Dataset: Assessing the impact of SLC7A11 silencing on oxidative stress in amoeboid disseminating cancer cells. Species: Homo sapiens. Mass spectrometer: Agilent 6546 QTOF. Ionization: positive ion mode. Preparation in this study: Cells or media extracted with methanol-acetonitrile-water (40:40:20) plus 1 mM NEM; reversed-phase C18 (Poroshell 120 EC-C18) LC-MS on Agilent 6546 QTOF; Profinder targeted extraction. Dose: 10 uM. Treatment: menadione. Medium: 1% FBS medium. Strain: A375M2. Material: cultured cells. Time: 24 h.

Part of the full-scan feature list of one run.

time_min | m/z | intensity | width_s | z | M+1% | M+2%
2.92 | 126.127 | 6.9e3 | 5 | - | - | -
2.94 | 332.872 | 1.5e4 | 4 | - | - | -
2.94 | 406.946 | 1.3e4 | 4 | - | - | -
2.94 | 272.942 | 1.2e4 | 5 | - | - | -
2.94 | 263.145 | 7.0e3 | 7 | - | - | -
2.94 | 204.955 | 6.6e3 | 4 | - | - | -
2.95 | 164.919 | 3.2e4 | 4 | - | - | -
2.95 | 400.859 | 1.3e4 | 5 | - | - | -
2.95 | 468.847 | 1.1e4 | 8 | - | - | -
2.95 | 430.911 | 1.0e4 | 6 | - | - | -
2.95 | 362.924 | 7.9e3 | 4 | - | - | -
2.95 | 604.821 | 7.8e3 | 5 | - | - | -
2.95 | 536.833 | 7.5e3 | 6 | - | - | -
2.95 | 702.858 | 7.4e3 | 5 | - | - | -
2.95 | 232.906 | 7.3e3 | 3 | - | - | -
2.95 | 300.893 | 6.7e3 | 5 | - | - | -
2.95 | 600.280 | 6.7e3 | 7 | - | - | -
2.95 | 498.897 | 6.6e3 | 5 | - | - | -
2.95 | 672.808 | 6.1e3 | 5 | - | - | -
2.95 | 876.767 | 5.6e3 | 4 | - | - | -
2.95 | 566.886 | 5.5e3 | 5 | - | - | -
2.95 | 838.836 | 5.4e3 | 5 | - | - | -
2.95 | 770.846 | 5.4e3 | 5 | - | - | -
2.97 | 242.916 | 1.2e4 | 7 | - | - | -
2.97 | 242.924 | 1.2e4 | 6 | - | - | -
2.97 | 740.794 | 5.8e3 | 5 | - | - | -
2.97 | 262.149 | 5.5e3 | 5 | - | - | -
2.99 | 490.840 | 3.1e4 | 5 | - | - | -
2.99 | 626.813 | 1.7e4 | 5 | - | - | -
2.99 | 558.827 | 1.6e4 | 5 | - | - | -
2.99 | 162.949 | 1.6e4 | 5 | - | - | -
2.99 | 694.801 | 1.6e4 | 4 | - | - | -
2.99 | 710.768 | 1.5e4 | 4 | - | - | -
2.99 | 332.883 | 1.4e4 | 5 | - | - | -
2.99 | 280.871 | 1.4e4 | 5 | - | - | -
2.99 | 762.789 | 1.3e4 | 5 | - | - | -
2.99 | 778.754 | 1.3e4 | 4 | - | - | -
2.99 | 224.905 | 1.2e4 | 7 | - | - | -
2.99 | 642.780 | 1.2e4 | 4 | - | - | -
2.99 | 620.795 | 1.1e4 | 5 | - | - | -
2.99 | 846.740 | 1.1e4 | 4 | - | - | -
2.99 | 302.853 | 1.1e4 | 5 | - | - | -
2.99 | 484.823 | 1.0e4 | 5 | - | - | -
2.99 | 830.774 | 1.0e4 | 4 | - | - | -
2.99 | 552.811 | 1.0e4 | 3 | - | - | -
2.99 | 370.840 | 9.6e3 | 4 | - | - | -
2.99 | 574.792 | 9.3e3 | 3 | - | - | -
2.99 | 914.729 | 8.1e3 | 4 | - | - | -
2.99 | 506.810 | 7.6e3 | 4 | - | - | -
2.99 | 868.726 | 7.0e3 | 3 | - | - | -
2.99 | 438.824 | 6.8e3 | 4 | - | - | -
2.99 | 862.707 | 6.2e3 | 4 | - | - | -
2.99 | 462.841 | 6.1e3 | 6 | - | - | -
2.99 | 898.762 | 5.8e3 | 5 | - | - | -
2.99 | 794.719 | 5.4e3 | 5 | - | - | -
2.99 | 688.782 | 5.1e3 | 5 | - | - | -
3.02 | 254.898 | 2.1e4 | 4 | - | - | -
3.04 | 288.858 | 1.9e4 | 4 | - | - | -
3.04 | 328.850 | 1.6e4 | 4 | - | - | -
3.04 | 306.869 | 1.1e4 | 6 | - | - | -
3.04 | 180.903 | 9.1e3 | 5 | - | - | -
3.05 | 244.869 | 6.0e3 | 4 | - | - | -
3.19 | 206.054 | 1.4e4 | 6 | - | - | -
3.19 | 146.981 | 5.1e3 | 12 | - | - | -
3.20 | 191.039 | 3.0e4 | 6 | - | - | -
3.22 | 553.166 | 1.6e4 | 4 | - | - | -
3.22 | 441.173 | 1.5e4 | 5 | 1 | 22 | -
3.22 | 463.156 | 9.1e3 | 4 | - | - | -
3.22 | 338.048 | 6.1e3 | 6 | - | - | -
3.22 | 240.098 | 5.9e3 | 9 | - | - | -
3.25 | 164.028 | 1.6e4 | 6 | - | - | -
3.27 | 203.051 | 2.1e4 | 10 | 1 | 9 | -
3.30 | 192.023 | 2.1e4 | 6 | 1 | 8 | -
3.30 | 405.021 | 1.7e4 | 5 | - | - | -
3.30 | 333.963 | 1.4e4 | 7 | - | - | -
3.30 | 355.945 | 1.2e4 | 7 | 1 | 8 | -
3.30 | 383.039 | 7.9e3 | 6 | - | - | -
3.30 | 546.960 | 7.1e3 | 4 | - | - | -
3.30 | 524.978 | 6.5e3 | 4 | - | - | -
3.30 | 596.037 | 6.3e3 | 4 | - | - | -
3.30 | 462.979 | 6.0e3 | 5 | - | - | -
3.30 | 102.054 | 5.3e3 | 17 | - | - | -
3.32 | 271.963 | 1.5e4 | 7 | 1 | 9 | 35
3.32 | 229.979 | 7.1e3 | 7 | - | - | -
3.34 | 180.903 | 8.8e3 | 16 | - | - | -
3.42 | 399.142 | 1.4e4 | 7 | 1 | 19 | -
3.42 | 125.046 | 1.2e4 | 9 | - | - | -
3.42 | 100.075 | 5.6e3 | 12 | - | - | -
3.44 | 119.060 | 1.5e4 | 9 | - | - | -
3.44 | 250.092 | 1.3e4 | 21 | 1 | 19 | -
3.44 | 110.059 | 9.7e3 | 8 | 1 | 10 | -
3.44 | 130.049 | 5.9e3 | 9 | - | - | -
3.45 | 426.989 | 3.2e4 | 6 | 1 | 15 | 5
3.45 | 204.085 | 2.5e4 | 5 | - | - | -
3.45 | 274.090 | 2.2e4 | 5 | 1 | 18 | -
3.45 | 292.101 | 1.7e4 | 5 | 1 | 19 | -
3.45 | 186.075 | 1.1e4 | 6 | - | - | -
3.45 | 608.085 | 7.5e3 | 6 | 1 | 29 | -
3.45 | 138.054 | 7.3e3 | 7 | - | - | -
3.45 | 144.065 | 6.6e3 | 5 | - | - | -
